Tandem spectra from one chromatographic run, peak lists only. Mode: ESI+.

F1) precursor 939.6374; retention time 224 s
62.061; 167,
184.068; 73,
216.064; 36,
271.297; 23,
313.275; 343,
345.322; 77,
346.333; 281,
426.294; 17,
436.283; 223,
454.292; 820,
455.301; 30,
468.337; 93,
469.338; 281,
486.346; 286,
487.353; 1000,
489.853; 16,
544.327; 18,
545.347; 11,
591.353; 39

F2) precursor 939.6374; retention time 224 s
62.060; 134,
346.331; 51,
436.290; 37,
454.291; 646,
454.968; 11,
469.345; 87,
486.349; 96,
487.351; 1000,
487.398; 49,
544.343; 11,
939.628; 65

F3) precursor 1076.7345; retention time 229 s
104.104; 154,
252.219; 27,
487.349; 54,
572.372; 61,
573.379; 30,
589.370; 55,
590.379; 1000,
591.378; 186,
849.455; 69,
1033.614; 35

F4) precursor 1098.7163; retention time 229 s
104.107; 138,
612.362; 1000,
613.371; 178,
1039.633; 58

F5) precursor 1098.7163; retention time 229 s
183.101; 72,
554.286; 53,
612.363; 1000,
613.363; 109,
1082.676; 57,
1098.705; 159

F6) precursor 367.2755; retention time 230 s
97.027; 92,
133.101; 118,
157.125; 197,
189.127; 128,
235.097; 105,
263.127; 34,
279.194; 99,
311.201; 1000,
312.199; 116,
333.235; 40

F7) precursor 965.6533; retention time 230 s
62.059; 170,
100.083; 193,
265.247; 76,
339.286; 245,
462.295; 255,
469.339; 194,
480.309; 763,
486.343; 42,
487.352; 1000,
722.409; 70,
906.440; 99

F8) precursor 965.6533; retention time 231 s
308.298; 60,
462.294; 95,
469.339; 37,
480.310; 1000,
486.341; 113,
487.351; 405,
570.356; 16,
965.641; 15

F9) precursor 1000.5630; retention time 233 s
135.078; 69,
159.081; 72,
175.111; 1000,
191.106; 111,
236.931; 245,
267.140; 54,
327.195; 144,
419.221; 76,
457.235; 149,
459.253; 188,
460.266; 58,
482.356; 130,
509.346; 92,
546.287; 89,
565.321; 277,
609.317; 165,
649.351; 88,
743.390; 176,
744.391; 151,
849.454; 189,
966.365; 70,
983.529; 155

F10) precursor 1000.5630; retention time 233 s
175.111; 1000,
176.110; 303,
229.077; 107,
281.171; 181,
459.248; 39,
488.365; 154,
493.255; 197,
509.341; 74,
510.340; 397,
512.356; 177,
532.333; 373,
565.315; 314,
620.372; 86,
743.386; 316,
744.398; 190,
809.416; 64,
849.454; 417,
951.503; 78,
973.242; 390,
983.528; 780,
984.539; 165,
1000.551; 376

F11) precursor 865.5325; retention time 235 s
111.113; 30,
133.085; 34,
478.324; 45,
489.203; 33,
512.257; 37,
675.414; 28,
682.414; 43,
718.704; 21,
728.577; 25,
746.586; 24,
747.533; 22,
750.871; 32,
767.553; 163,
785.567; 1000,
786.569; 149,
807.434; 42

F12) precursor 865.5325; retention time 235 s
295.148; 48,
319.109; 28,
381.320; 17,
422.235; 38,
472.920; 34,
532.333; 50,
605.469; 13,
728.569; 28,
749.548; 31,
763.469; 31,
767.558; 164,
785.570; 1000,
786.441; 35,
786.572; 231,
806.434; 32,
865.527; 111

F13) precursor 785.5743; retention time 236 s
184.071; 118,
299.179; 53,
347.197; 240,
348.201; 125,
404.251; 86,
483.259; 182,
513.267; 138,
603.425; 52,
612.428; 27,
617.527; 29,
635.537; 60,
781.172; 22,
785.568; 1000

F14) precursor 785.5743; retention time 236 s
209.134; 44,
373.185; 152,
390.299; 125,
397.191; 183,
461.229; 29,
492.044; 118,
518.317; 67,
532.324; 64,
609.317; 79,
652.532; 323,
705.505; 111,
768.469; 68,
777.478; 113,
785.566; 1000

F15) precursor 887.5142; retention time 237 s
167.980; 39,
221.158; 55,
238.119; 16,
392.229; 25,
421.028; 46,
518.318; 39,
531.317; 45,
693.398; 26,
755.450; 37,
789.120; 133,
805.388; 55,
809.168; 37,
856.512; 39,
869.549; 23,
887.502; 1000

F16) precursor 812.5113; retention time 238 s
82.073; 240,
177.089; 93,
184.074; 223,
421.225; 113,
489.203; 71,
513.283; 122,
574.359; 46,
627.536; 86,
701.266; 103,
730.398; 165,
741.509; 52,
753.437; 106,
754.431; 27,
755.487; 55,
812.502; 1000

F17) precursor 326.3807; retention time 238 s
60.082; 231,
70.063; 105,
97.099; 152,
213.119; 127,
253.217; 32,
326.379; 1000

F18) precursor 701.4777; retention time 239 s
86.095; 59,
184.075; 55,
185.077; 66,
323.196; 54,
341.207; 48,
347.195; 1000,
348.198; 150,
371.100; 28,
376.322; 27,
517.102; 70,
519.404; 75,
557.458; 53,
640.322; 46,
642.376; 57,
643.401; 104

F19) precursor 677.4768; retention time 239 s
71.086; 43,
114.051; 45,
153.053; 42,
179.109; 12,
184.073; 395,
185.075; 10,
209.120; 30,
231.055; 43,
323.197; 1000,
324.198; 24,
376.323; 128,
377.328; 39,
399.244; 23,
518.231; 52,
592.300; 22,
592.328; 14

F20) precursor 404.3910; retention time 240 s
104.991; 87,
120.089; 74,
136.112; 282,
145.098; 105,
183.058; 27,
187.139; 84,
253.193; 87,
269.203; 63,
285.221; 38,
296.329; 139,
301.212; 51,
312.327; 444,
313.253; 114,
323.166; 67,
323.195; 1000,
323.971; 73,
345.236; 73,
404.386; 141

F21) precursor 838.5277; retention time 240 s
141.056; 31,
145.123; 60,
456.193; 59,
475.008; 100,
476.244; 138,
653.552; 41,
655.455; 155,
705.580; 61,
723.586; 74,
779.447; 398,
780.457; 63,
820.549; 108,
838.521; 1000

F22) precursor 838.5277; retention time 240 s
184.074; 80,
484.276; 61,
512.265; 118,
655.456; 286,
723.577; 77,
779.446; 52,
838.521; 1000

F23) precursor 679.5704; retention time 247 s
81.071; 796,
184.068; 1000,
277.217; 606,
328.928; 641,
351.133; 474,
495.331; 319,
518.356; 183,
552.776; 353,
620.077; 250,
679.564; 710

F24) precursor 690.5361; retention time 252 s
86.096; 79,
184.071; 1000,
236.094; 43,
253.172; 25,
270.309; 136,
361.201; 88,
379.261; 205,
395.237; 208,
452.311; 110,
546.347; 169,
575.493; 136,
599.354; 85,
640.357; 54,
647.357; 74,
690.532; 575

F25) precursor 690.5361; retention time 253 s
133.024; 218,
184.071; 111,
194.080; 181,
359.797; 141,
373.210; 107,
429.315; 85,
465.240; 45,
627.402; 91,
657.272; 176,
690.530; 1000

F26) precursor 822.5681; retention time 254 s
104.105; 137,
184.071; 203,
339.218; 39,
465.226; 70,
466.251; 33,
487.283; 278,
546.352; 1000,
547.355; 54,
568.334; 168,
569.334; 95,
651.426; 77

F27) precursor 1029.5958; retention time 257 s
81.034; 73,
104.106; 359,
465.239; 90,
524.403; 61,
526.282; 106,
546.352; 271,
547.359; 103,
548.378; 51,
1029.593; 1000

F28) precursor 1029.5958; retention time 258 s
417.243; 41,
505.309; 49,
526.284; 120,
546.348; 187,
547.360; 155,
548.361; 112,
552.382; 79,
627.324; 76,
819.214; 171,
875.390; 270,
955.494; 40,
1029.590; 1000

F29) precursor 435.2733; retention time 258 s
104.991; 702,
137.017; 229,
162.089; 193,
265.100; 259,
301.204; 126,
353.263; 1000,
375.247; 384,
417.297; 174,
418.250; 59

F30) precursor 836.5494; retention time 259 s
73.063; 96,
85.102; 73,
184.070; 234,
388.385; 53,
449.265; 76,
587.309; 54,
649.512; 41,
651.532; 59,
801.435; 118,
818.538; 59,
836.545; 1000

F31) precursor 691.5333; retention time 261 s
123.040; 113,
137.052; 91,
327.214; 85,
336.324; 60,
393.203; 103,
627.478; 73,
655.416; 67,
691.525; 1000

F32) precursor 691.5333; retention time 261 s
95.087; 59,
325.209; 51,
411.198; 141,
528.165; 65,
534.358; 29,
552.302; 58,
583.110; 23,
606.240; 54,
637.562; 37,
673.460; 25,
691.527; 1000

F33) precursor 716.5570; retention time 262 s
89.059; 643,
105.068; 652,
184.071; 1000,
357.137; 297,
386.177; 194,
386.257; 99,
459.257; 233,
686.394; 89

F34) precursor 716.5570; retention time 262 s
184.074; 1000,
298.344; 683,
361.044; 133,
503.311; 279,
538.046; 383,
540.344; 194,
600.212; 376

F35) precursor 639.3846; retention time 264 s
153.127; 159,
291.198; 105,
325.209; 110,
337.268; 125,
359.145; 68,
624.039; 121,
639.381; 1000

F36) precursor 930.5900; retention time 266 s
545.338; 51,
601.262; 100,
628.433; 36,
729.506; 36,
844.500; 50,
852.539; 49,
871.501; 113,
912.562; 119,
913.574; 57,
930.582; 1000

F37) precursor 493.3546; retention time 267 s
83.090; 95,
184.107; 259,
197.080; 1000,
271.144; 200,
279.189; 804,
299.861; 810,
343.016; 320,
375.242; 979,
411.191; 579,
413.325; 748,
417.037; 739,
429.088; 373,
441.303; 404,
477.412; 852

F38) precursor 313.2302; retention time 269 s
90.054; 189,
123.043; 238,
125.018; 219,
251.123; 127,
272.258; 85,
313.233; 1000

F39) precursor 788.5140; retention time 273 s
184.074; 1000,
278.177; 871,
320.222; 400,
437.229; 212,
445.238; 176,
609.992; 332,
615.460; 842,
647.484; 403,
655.562; 542,
708.607; 746,
780.413; 386

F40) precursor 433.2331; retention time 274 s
105.993; 101,
133.088; 46,
175.108; 79,
308.164; 35,
351.226; 1000

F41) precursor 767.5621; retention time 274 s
61.028; 203,
184.075; 221,
186.081; 32,
240.235; 363,
382.430; 205,
516.224; 455,
516.294; 29,
519.322; 48,
538.329; 87,
552.189; 69,
603.534; 42,
610.359; 79,
682.238; 203,
682.339; 101,
708.509; 66,
756.417; 337,
767.555; 1000

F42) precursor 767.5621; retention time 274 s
70.065; 38,
393.188; 77,
469.252; 72,
610.344; 108,
623.497; 174,
625.534; 61,
705.384; 138,
708.122; 87,
715.520; 141,
767.557; 1000

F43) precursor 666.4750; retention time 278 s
83.084; 112,
85.027; 37,
203.924; 47,
241.913; 31,
277.213; 44,
315.223; 153,
339.280; 116,
367.964; 254,
373.098; 104,
450.191; 208,
510.420; 160,
525.452; 1000,
526.449; 279,
526.885; 97,
614.439; 141,
649.440; 45,
666.475; 766

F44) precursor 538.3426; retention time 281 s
85.099; 161,
104.108; 316,
121.101; 84,
173.096; 179,
177.115; 99,
184.071; 202,
189.013; 117,
208.035; 110,
223.064; 1000,
224.063; 46,
249.147; 122,
281.049; 569,
281.175; 419,
282.052; 144,
297.082; 162,
298.089; 188,
341.169; 64,
426.261; 240,
521.456; 69,
522.670; 48,
538.337; 69

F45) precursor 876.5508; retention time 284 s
86.096; 183,
133.019; 136,
169.087; 70,
290.130; 89,
313.274; 168,
473.313; 121,
575.497; 147,
579.435; 89,
671.396; 132,
675.357; 245,
693.507; 103,
706.445; 189,
729.413; 76,
733.465; 78,
817.458; 670,
818.449; 60,
840.469; 187,
841.584; 48,
876.538; 1000

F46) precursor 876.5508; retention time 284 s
159.081; 108,
184.069; 136,
602.372; 96,
617.502; 162,
683.195; 203,
790.315; 58,
794.511; 117,
817.472; 118,
818.481; 100,
838.548; 80,
841.480; 75,
876.539; 1000

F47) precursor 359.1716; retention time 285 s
80.948; 102,
91.053; 870,
95.083; 173,
123.041; 140,
268.297; 1000,
341.304; 95,
342.012; 52

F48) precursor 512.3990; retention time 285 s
99.043; 691,
113.058; 935,
177.113; 730,
205.195; 172,
223.062; 567,
227.197; 148,
245.048; 888,
247.240; 292,
297.193; 388,
313.280; 256,
327.202; 1000,
379.355; 869,
380.359; 359,
383.208; 390,
421.365; 296,
455.263; 397

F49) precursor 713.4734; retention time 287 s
104.991; 92,
120.092; 69,
140.066; 227,
240.150; 39,
250.175; 83,
261.219; 69,
327.225; 1000,
328.233; 44,
400.980; 94,
409.229; 124,
431.169; 45,
513.199; 53,
530.424; 40,
609.983; 37,
631.466; 138,
632.378; 81,
632.473; 38,
655.406; 77,
713.465; 346

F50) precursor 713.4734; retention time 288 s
137.055; 291,
207.031; 141,
327.228; 361,
343.200; 265,
348.036; 33,
409.233; 127,
435.373; 93,
475.014; 113,
513.283; 89,
562.385; 124,
631.463; 50,
632.472; 77,
637.088; 42,
678.460; 108,
695.485; 105,
713.468; 1000

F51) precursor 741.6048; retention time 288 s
137.120; 166,
184.073; 188,
222.081; 47,
225.111; 35,
437.233; 226,
493.397; 22,
496.178; 68,
626.509; 43,
635.453; 66,
682.394; 161,
741.601; 1000

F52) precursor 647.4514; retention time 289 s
151.031; 52,
173.133; 253,
184.885; 95,
197.076; 176,
335.178; 53,
343.200; 42,
349.189; 53,
391.213; 86,
490.358; 48,
526.890; 46,
545.129; 105,
630.474; 54,
647.446; 1000

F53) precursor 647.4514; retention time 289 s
179.142; 44,
213.109; 125,
301.183; 56,
343.202; 172,
345.205; 31,
352.241; 57,
356.068; 49,
375.175; 17,
391.213; 30,
613.307; 62,
629.427; 51,
647.446; 1000

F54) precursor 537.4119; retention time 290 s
73.063; 171,
122.101; 91,
179.125; 48,
187.000; 66,
209.119; 70,
223.063; 142,
231.210; 65,
248.104; 148,
249.147; 66,
281.182; 107,
283.031; 92,
313.275; 49,
341.018; 74,
376.287; 78,
399.215; 39,
415.040; 123,
416.286; 147,
431.066; 76,
537.408; 1000

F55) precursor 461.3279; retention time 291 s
80.946; 38,
103.011; 165,
123.038; 77,
184.075; 47,
187.107; 51,
193.121; 31,
205.082; 51,
263.200; 56,
294.955; 68,
313.140; 48,
318.203; 36,
327.183; 41,
339.175; 55,
401.339; 42,
403.257; 65,
417.333; 278,
443.347; 59,
461.323; 1000

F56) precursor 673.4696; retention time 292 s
64.977; 51,
84.087; 156,
173.132; 207,
228.129; 85,
229.240; 60,
315.228; 177,
335.182; 107,
391.201; 217,
400.250; 62,
401.273; 59,
417.033; 104,
489.246; 44,
496.400; 110,
534.972; 200,
600.286; 139,
673.464; 1000

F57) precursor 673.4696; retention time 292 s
283.220; 122,
315.223; 59,
335.178; 31,
351.159; 27,
369.247; 35,
375.355; 17,
377.265; 48,
460.280; 73,
474.992; 43,
529.327; 45,
615.421; 30,
637.091; 35,
673.466; 1000

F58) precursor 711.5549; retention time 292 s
123.042; 64,
184.071; 37,
235.131; 50,
290.884; 55,
294.952; 34,
325.143; 38,
327.227; 1000,
328.233; 264,
332.289; 49,
407.214; 137,
407.319; 78,
411.843; 29,
413.264; 71,
522.376; 47,
597.412; 135,
678.414; 47

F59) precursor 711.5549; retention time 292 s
85.101; 104,
294.168; 59,
304.098; 203,
321.049; 90,
327.228; 1000,
328.227; 180,
335.255; 57,
353.236; 116,
354.252; 57,
355.073; 81,
407.214; 75,
407.319; 86,
408.316; 68,
429.199; 75,
571.432; 134

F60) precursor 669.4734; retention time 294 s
111.040; 59,
165.923; 156,
279.121; 120,
327.229; 30,
370.225; 151,
496.252; 68,
528.299; 108,
616.468; 323,
669.469; 1000

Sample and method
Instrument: 6560 Q-TOF LC/MS
Study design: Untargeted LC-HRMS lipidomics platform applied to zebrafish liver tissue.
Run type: pooled QC
Study: Lipidomics of zebrafish liver tissues
Tags: lipidomics
